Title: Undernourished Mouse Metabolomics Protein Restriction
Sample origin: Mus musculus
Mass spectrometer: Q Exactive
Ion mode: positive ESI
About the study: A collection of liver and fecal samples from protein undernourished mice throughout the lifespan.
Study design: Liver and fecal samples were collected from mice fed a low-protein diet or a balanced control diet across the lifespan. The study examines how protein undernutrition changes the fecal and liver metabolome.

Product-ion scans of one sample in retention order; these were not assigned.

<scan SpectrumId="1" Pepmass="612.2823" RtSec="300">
<MZ>126.024 157.104 208.068 209.136 335.243 336.247 460.260 461.266 462.274 478.273 479.275 497.285 514.295 515.299</MZ>
<int>100 21 28 19 38 32 23 34 18 64 72 26 26 45</int>
</scan>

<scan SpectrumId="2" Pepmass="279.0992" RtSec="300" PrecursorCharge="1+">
<MZ>57.071 67.056 70.953 77.040 108.989 112.091 149.026 173.055 191.803 201.050 219.061 279.099</MZ>
<int>4 2 2 2 2 2 66 7 2 30 43 100</int>
</scan>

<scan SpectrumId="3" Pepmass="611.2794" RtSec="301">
<MZ>126.025 197.136 199.152 208.068 209.136 227.147 235.153 317.232 335.243 460.259 478.271 496.280 514.294 531.316</MZ>
<int>100 18 15 24 20 18 16 18 58 53 89 22 52 20</int>
</scan>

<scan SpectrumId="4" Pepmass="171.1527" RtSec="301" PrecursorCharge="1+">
<MZ>55.056 69.071 72.046 83.087 89.073 89.942 93.071 107.087 111.083 125.098 128.098 130.969 148.980 171.153</MZ>
<int>25 4 100 31 89 8 4 6 14 9 4 8 13 99</int>
</scan>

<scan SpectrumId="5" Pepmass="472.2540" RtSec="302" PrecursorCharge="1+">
<MZ>108.047 120.083 121.091 124.078 138.094 162.094 168.069 180.105 303.176 347.167 472.253</MZ>
<int>6 4 3 11 8 2 6 100 21 28 8</int>
</scan>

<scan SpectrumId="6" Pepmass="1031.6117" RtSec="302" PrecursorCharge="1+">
<MZ>105.072 108.014 119.088 126.024 133.104 147.120 159.120 161.136 319.249 337.258 355.269 462.276 480.287 498.297</MZ>
<int>10 9 7 100 9 8 16 8 8 13 8 30 80 8</int>
</scan>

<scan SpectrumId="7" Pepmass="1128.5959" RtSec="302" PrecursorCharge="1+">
<MZ>119.088 126.024 145.104 159.120 199.152 209.137 213.168 227.148 319.248 337.259 462.277 480.287 498.298 516.308</MZ>
<int>19 100 16 18 20 38 18 18 24 52 88 44 58 20</int>
</scan>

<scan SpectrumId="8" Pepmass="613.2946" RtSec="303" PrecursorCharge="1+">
<MZ>107.088 126.024 157.104 159.120 199.152 208.068 209.136 227.148 319.248 337.259 462.276 480.287 498.298 516.309</MZ>
<int>9 60 11 11 12 11 22 14 19 31 100 56 41 18</int>
</scan>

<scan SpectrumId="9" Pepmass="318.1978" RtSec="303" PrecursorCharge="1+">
<MZ>55.056 57.035 95.087 97.067 99.046 101.062 109.067 109.103 115.078 123.083 157.089 283.159 301.171 318.196</MZ>
<int>8 12 16 52 100 13 12 14 15 16 43 11 9 23</int>
</scan>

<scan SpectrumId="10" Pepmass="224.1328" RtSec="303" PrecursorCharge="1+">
<MZ>58.066 60.082 77.040 79.056 91.056 93.072 95.051 103.056 105.047 113.966 119.051 121.067 165.058 224.132</MZ>
<int>13 11 3 22 21 65 5 4 5 6 9 28 37 100</int>
</scan>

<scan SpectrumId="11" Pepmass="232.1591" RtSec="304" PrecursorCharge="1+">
<MZ>57.035 59.051 79.056 95.088 97.067 99.046 101.062 109.104 115.078 123.083 125.062 137.099 157.089 215.132</MZ>
<int>8 6 8 19 100 29 14 8 7 16 6 13 5 8</int>
</scan>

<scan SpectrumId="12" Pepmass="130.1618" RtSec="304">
<MZ>57.071 74.025 74.098 78.000 84.046 84.082 85.067 86.098 87.006 88.114 102.094 113.966 116.015 130.162</MZ>
<int>8 10 12 5 2 5 2 3 18 48 2 3 2 100</int>
</scan>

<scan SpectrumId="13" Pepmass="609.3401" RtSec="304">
<MZ>55.055 83.087 240.129 241.138 269.133 285.130 299.145 300.154 341.155 359.167 466.244 483.243 484.253 609.341</MZ>
<int>8 10 10 9 8 15 29 8 9 33 12 12 100 31</int>
</scan>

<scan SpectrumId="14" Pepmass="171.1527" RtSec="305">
<MZ>55.056 69.071 72.046 83.087 89.073 89.942 93.072 107.088 111.083 125.098 130.969 148.980 153.094 171.153</MZ>
<int>21 6 99 32 79 4 9 6 16 5 6 13 4 100</int>
</scan>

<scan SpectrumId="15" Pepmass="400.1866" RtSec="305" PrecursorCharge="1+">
<MZ>69.071 81.072 109.067 126.024 137.062 139.115 163.079 177.095 189.095 191.110 257.160 264.132 275.169 400.185</MZ>
<int>13 10 10 100 54 6 16 66 5 7 10 10 22 7</int>
</scan>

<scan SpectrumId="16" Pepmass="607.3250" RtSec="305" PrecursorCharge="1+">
<MZ>124.078 136.078 180.105 239.123 241.138 257.169 285.129 303.176 358.159 359.167 475.962 482.237 508.344 607.322</MZ>
<int>9 5 42 12 5 6 69 19 37 6 4 100 4 6</int>
</scan>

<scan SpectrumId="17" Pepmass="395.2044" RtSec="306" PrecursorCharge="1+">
<MZ>96.083 107.051 120.083 121.091 124.078 198.095 212.111 226.127 254.122 255.094 270.118 271.125 272.133 395.204</MZ>
<int>7 5 15 5 21 19 33 36 8 5 5 100 59 95</int>
</scan>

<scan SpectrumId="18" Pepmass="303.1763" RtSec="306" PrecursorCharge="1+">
<MZ>79.056 81.071 96.083 120.083 121.091 124.078 134.099 137.062 138.094 162.094 180.105 303.175</MZ>
<int>2 3 5 8 6 27 3 3 10 3 100 7</int>
</scan>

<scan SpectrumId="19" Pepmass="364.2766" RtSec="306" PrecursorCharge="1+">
<MZ>55.056 67.056 79.056 81.071 83.051 91.056 93.072 95.087 97.067 107.088 139.115 153.131 275.205 293.217</MZ>
<int>51 100 64 78 68 46 72 60 35 37 38 46 59 78</int>
</scan>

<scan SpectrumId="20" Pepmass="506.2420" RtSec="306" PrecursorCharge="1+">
<MZ>83.087 93.072 107.052 108.083 150.094 214.127 256.138 275.112 275.181 287.111 339.213 381.224 412.197 506.242</MZ>
<int>17 11 18 100 73 55 16 25 48 20 15 34 17 15</int>
</scan>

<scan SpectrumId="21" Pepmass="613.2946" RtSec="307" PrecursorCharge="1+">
<MZ>126.024 157.104 159.120 199.152 208.068 209.137 213.168 227.148 319.248 337.259 462.276 480.287 498.298 516.308</MZ>
<int>79 13 13 14 14 26 13 16 21 34 100 55 47 18</int>
</scan>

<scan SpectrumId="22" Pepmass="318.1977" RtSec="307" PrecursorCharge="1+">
<MZ>55.056 57.035 59.050 73.066 79.056 95.087 97.067 99.046 101.062 115.078 123.083 137.099 157.089 318.196</MZ>
<int>11 13 13 7 8 12 66 100 26 28 9 8 53 18</int>
</scan>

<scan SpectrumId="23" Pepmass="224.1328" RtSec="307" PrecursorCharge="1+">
<MZ>58.067 60.082 79.056 91.056 93.072 95.051 105.047 113.966 119.052 121.067 155.978 159.972 165.058 224.133</MZ>
<int>14 8 21 21 64 4 3 5 7 23 3 4 36 100</int>
</scan>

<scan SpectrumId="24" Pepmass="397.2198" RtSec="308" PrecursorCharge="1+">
<MZ>55.056 83.087 107.051 126.094 150.094 153.022 165.022 196.115 198.095 212.111 254.122 272.133 277.039 397.219</MZ>
<int>11 12 17 10 4 4 4 3 5 9 3 100 9 13</int>
</scan>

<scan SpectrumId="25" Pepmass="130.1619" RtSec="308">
<MZ>57.071 71.070 74.025 74.098 78.000 84.082 85.066 87.006 88.114 89.942 96.011 113.966 130.162</MZ>
<int>8 2 13 11 6 5 3 15 46 3 2 2 100</int>
</scan>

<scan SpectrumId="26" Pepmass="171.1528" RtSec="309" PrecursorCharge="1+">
<MZ>55.056 69.071 72.046 83.051 83.087 89.073 89.941 93.072 107.087 107.952 111.083 125.099 148.980 171.153</MZ>
<int>24 5 100 4 37 86 5 5 5 4 18 12 13 91</int>
</scan>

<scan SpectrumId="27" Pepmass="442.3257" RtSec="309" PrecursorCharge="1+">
<MZ>81.071 95.087 107.088 119.088 145.104 157.105 159.120 211.153 272.132 273.137 335.244 353.254 371.265 389.275</MZ>
<int>17 14 14 15 13 16 16 11 14 19 16 60 100 37</int>
</scan>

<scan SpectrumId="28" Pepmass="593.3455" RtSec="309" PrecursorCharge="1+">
<MZ>136.078 164.074 180.106 211.127 212.135 225.143 270.143 271.149 285.165 343.171 344.179 468.259 469.266 593.344</MZ>
<int>14 12 6 13 10 11 6 7 37 53 100 10 8 73</int>
</scan>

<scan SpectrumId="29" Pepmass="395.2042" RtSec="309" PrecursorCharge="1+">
<MZ>75.957 97.066 107.052 107.075 120.083 124.078 136.014 198.095 212.111 226.127 236.972 271.126 272.133 395.204</MZ>
<int>5 6 12 7 20 28 5 20 32 41 5 100 67 74</int>
</scan>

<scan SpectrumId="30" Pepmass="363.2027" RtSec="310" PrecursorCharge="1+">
<MZ>57.071 67.056 72.046 78.039 85.067 86.098 114.040 132.051 149.077 156.105 167.074 233.136 238.111 345.190</MZ>
<int>80 10 11 11 28 23 9 15 28 88 13 100 18 46</int>
</scan>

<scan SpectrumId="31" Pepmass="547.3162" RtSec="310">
<MZ>81.072 93.072 95.087 105.072 107.088 109.103 121.104 126.024 131.088 133.104 145.104 147.120 387.260 512.278</MZ>
<int>11 14 19 11 8 7 7 65 9 9 7 12 53 100</int>
</scan>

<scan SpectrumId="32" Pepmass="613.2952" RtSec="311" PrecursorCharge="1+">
<MZ>126.024 157.104 159.120 199.152 208.068 209.137 213.168 227.148 319.248 337.259 462.276 480.287 498.298 516.309</MZ>
<int>78 12 13 15 12 26 12 19 22 35 100 55 41 17</int>
</scan>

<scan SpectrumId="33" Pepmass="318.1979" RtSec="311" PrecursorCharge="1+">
<MZ>59.051 69.071 95.087 97.067 99.046 101.062 109.067 113.062 115.078 123.083 137.099 155.109 157.089 318.197</MZ>
<int>14 12 19 100 72 53 9 10 38 16 15 9 32 14</int>
</scan>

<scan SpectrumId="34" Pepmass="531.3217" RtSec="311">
<MZ>93.072 107.088 108.013 121.103 126.025 145.104 157.105 208.068 335.243 353.255 460.260 478.271 496.282 514.292</MZ>
<int>9 8 7 7 100 7 8 7 23 15 22 57 47 21</int>
</scan>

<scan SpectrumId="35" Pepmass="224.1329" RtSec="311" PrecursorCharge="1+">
<MZ>58.067 60.082 77.040 79.056 91.056 93.072 95.051 105.047 113.966 119.052 121.067 124.078 165.058 224.132</MZ>
<int>14 6 3 21 16 67 5 3 6 8 23 5 35 100</int>
</scan>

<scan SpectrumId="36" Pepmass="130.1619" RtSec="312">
<MZ>57.071 74.025 74.098 78.000 84.046 84.083 85.067 86.008 86.098 87.006 88.114 95.020 113.966 130.162</MZ>
<int>12 11 13 2 3 6 2 2 2 13 53 2 2 100</int>
</scan>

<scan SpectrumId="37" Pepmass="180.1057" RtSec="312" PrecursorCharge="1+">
<MZ>106.067 107.075 108.083 120.083 121.091 134.099 138.094 162.095 180.105</MZ>
<int>2 3 1 38 27 2 2 8 100</int>
</scan>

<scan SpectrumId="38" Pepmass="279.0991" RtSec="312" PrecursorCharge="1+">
<MZ>57.071 65.973 81.071 149.026 171.039 173.054 201.050 205.090 219.061 221.123 257.119 279.099</MZ>
<int>3 3 3 59 3 7 34 3 48 3 3 100</int>
</scan>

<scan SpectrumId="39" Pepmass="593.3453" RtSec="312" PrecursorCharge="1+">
<MZ>136.078 164.073 180.105 211.127 212.135 225.142 270.141 271.150 285.165 343.171 344.179 468.259 469.265 593.344</MZ>
<int>15 13 7 17 8 11 7 9 36 52 100 14 7 86</int>
</scan>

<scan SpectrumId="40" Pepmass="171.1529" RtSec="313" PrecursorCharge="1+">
<MZ>55.056 72.046 83.087 89.073 89.942 100.114 107.088 107.953 109.068 111.083 125.099 130.969 148.980 171.153</MZ>
<int>27 98 28 92 10 7 6 4 4 13 3 6 7 100</int>
</scan>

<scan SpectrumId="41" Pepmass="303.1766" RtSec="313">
<MZ>79.056 96.083 120.083 121.091 124.078 136.114 137.062 138.094 142.029 162.094 180.106 221.903 243.154 303.176</MZ>
<int>2 6 8 6 26 4 4 9 2 3 100 2 4 17</int>
</scan>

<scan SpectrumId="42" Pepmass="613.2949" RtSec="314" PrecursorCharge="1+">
<MZ>126.025 157.104 159.120 199.152 208.068 209.137 213.168 227.148 319.248 337.259 462.276 480.287 498.298 516.309</MZ>
<int>75 15 14 14 15 22 13 18 22 33 100 59 46 18</int>
</scan>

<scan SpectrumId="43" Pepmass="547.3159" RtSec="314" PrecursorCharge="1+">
<MZ>67.056 81.071 93.072 95.087 100.078 105.072 107.088 126.024 145.104 147.119 297.165 387.261 494.268 512.278</MZ>
<int>7 10 16 19 13 17 12 72 11 12 17 28 17 100</int>
</scan>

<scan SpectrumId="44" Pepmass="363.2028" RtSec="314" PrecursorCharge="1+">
<MZ>57.071 67.056 72.046 78.039 85.066 86.098 102.040 132.050 149.077 156.105 167.074 233.136 238.111 345.190</MZ>
<int>52 11 10 10 31 10 10 13 19 77 14 100 20 34</int>
</scan>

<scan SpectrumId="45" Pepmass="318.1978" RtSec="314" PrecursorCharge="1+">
<MZ>59.050 69.071 79.056 95.088 97.067 99.046 101.062 109.104 111.083 113.062 115.078 123.083 137.099 157.089</MZ>
<int>17 12 15 22 100 52 40 12 13 26 42 25 23 15</int>
</scan>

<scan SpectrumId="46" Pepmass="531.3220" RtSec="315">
<MZ>81.072 95.087 105.072 107.088 126.025 145.104 157.104 183.121 335.243 353.253 460.261 478.271 496.283 514.292</MZ>
<int>11 10 9 11 100 9 8 7 12 11 12 38 55 13</int>
</scan>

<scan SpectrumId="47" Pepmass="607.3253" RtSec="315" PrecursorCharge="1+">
<MZ>96.082 120.083 121.091 124.078 136.115 138.094 162.094 164.073 180.105 303.176 317.156 359.167 482.237</MZ>
<int>3 6 2 20 3 8 2 5 100 49 2 3 7</int>
</scan>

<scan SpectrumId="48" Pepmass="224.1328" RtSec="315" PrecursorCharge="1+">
<MZ>53.040 58.066 60.082 79.056 91.056 93.072 103.056 105.047 113.966 119.052 121.067 159.972 165.058 224.133</MZ>
<int>3 14 7 23 17 65 3 4 4 8 21 3 35 100</int>
</scan>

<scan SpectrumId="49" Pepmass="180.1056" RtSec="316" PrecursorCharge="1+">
<MZ>106.067 107.075 108.083 120.083 121.091 134.099 138.094 162.094 180.105</MZ>
<int>2 3 1 32 26 1 1 9 100</int>
</scan>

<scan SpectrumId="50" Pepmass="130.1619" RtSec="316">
<MZ>57.071 74.025 74.098 76.987 78.000 84.082 85.067 87.006 88.114 96.011 113.966 130.162</MZ>
<int>6 11 9 2 4 6 2 16 57 3 4 100</int>
</scan>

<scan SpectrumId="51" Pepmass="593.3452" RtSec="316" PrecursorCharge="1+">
<MZ>136.078 164.074 211.127 212.135 225.143 270.141 271.151 285.165 343.172 344.179 345.179 468.255 469.266 593.344</MZ>
<int>10 11 19 7 10 7 9 29 51 100 7 13 8 81</int>
</scan>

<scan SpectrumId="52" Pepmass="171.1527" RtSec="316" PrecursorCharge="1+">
<MZ>55.056 72.046 79.056 83.087 89.073 89.942 100.114 107.088 109.104 111.083 125.099 130.969 148.980 171.152</MZ>
<int>22 100 4 31 97 9 7 8 10 15 10 7 7 94</int>
</scan>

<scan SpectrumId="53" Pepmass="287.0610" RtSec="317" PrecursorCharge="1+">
<MZ>65.040 67.056 79.056 81.072 95.088 109.104 111.046 119.052 147.047 167.037 195.033 245.049 254.075 287.061</MZ>
<int>10 2 2 2 2 2 2 2 3 8 10 8 2 100</int>
</scan>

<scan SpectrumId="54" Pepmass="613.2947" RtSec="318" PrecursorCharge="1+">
<MZ>81.071 126.024 157.104 159.120 199.152 208.068 209.137 227.148 319.248 337.259 462.276 480.287 498.298 516.308</MZ>
<int>13 74 14 14 14 13 24 16 20 35 100 57 39 17</int>
</scan>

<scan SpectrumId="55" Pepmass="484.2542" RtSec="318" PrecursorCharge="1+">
<MZ>110.062 152.073 164.074 166.090 180.106 194.086 211.127 212.134 258.142 271.149 303.177 313.160 331.172 359.166</MZ>
<int>12 21 5 14 20 5 6 5 6 20 9 6 24 100</int>
</scan>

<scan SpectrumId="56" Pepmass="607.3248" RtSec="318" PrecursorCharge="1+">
<MZ>96.083 120.083 121.091 122.062 124.078 136.078 138.094 164.074 180.105 182.085 287.145 303.176 315.139 482.239</MZ>
<int>3 4 3 2 19 5 6 11 100 3 3 39 2 10</int>
</scan>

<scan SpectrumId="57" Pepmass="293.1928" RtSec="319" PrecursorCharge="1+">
<MZ>55.019 55.056 67.056 79.056 83.087 93.072 95.051 108.083 126.094 150.094 151.115 168.105 275.180 293.190</MZ>
<int>4 12 5 5 8 5 10 75 8 17 5 100 5 12</int>
</scan>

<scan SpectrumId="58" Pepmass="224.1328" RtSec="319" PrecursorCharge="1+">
<MZ>53.040 58.066 60.082 79.056 91.056 93.072 95.051 105.047 113.966 119.052 121.067 155.978 165.058 224.132</MZ>
<int>4 13 9 28 19 66 6 4 4 9 25 4 40 100</int>
</scan>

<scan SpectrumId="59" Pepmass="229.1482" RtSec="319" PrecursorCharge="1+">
<MZ>67.056 79.056 81.071 91.056 93.072 105.072 119.088 121.103 123.119 147.120 157.105 165.130 175.116 229.147</MZ>
<int>20 15 48 22 14 27 23 19 22 90 20 45 27 100</int>
</scan>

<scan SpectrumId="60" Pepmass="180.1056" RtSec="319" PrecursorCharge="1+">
<MZ>63.955 67.963 106.068 107.075 120.083 121.091 138.094 162.094 180.105</MZ>
<int>1 1 2 2 29 20 3 8 100</int>
</scan>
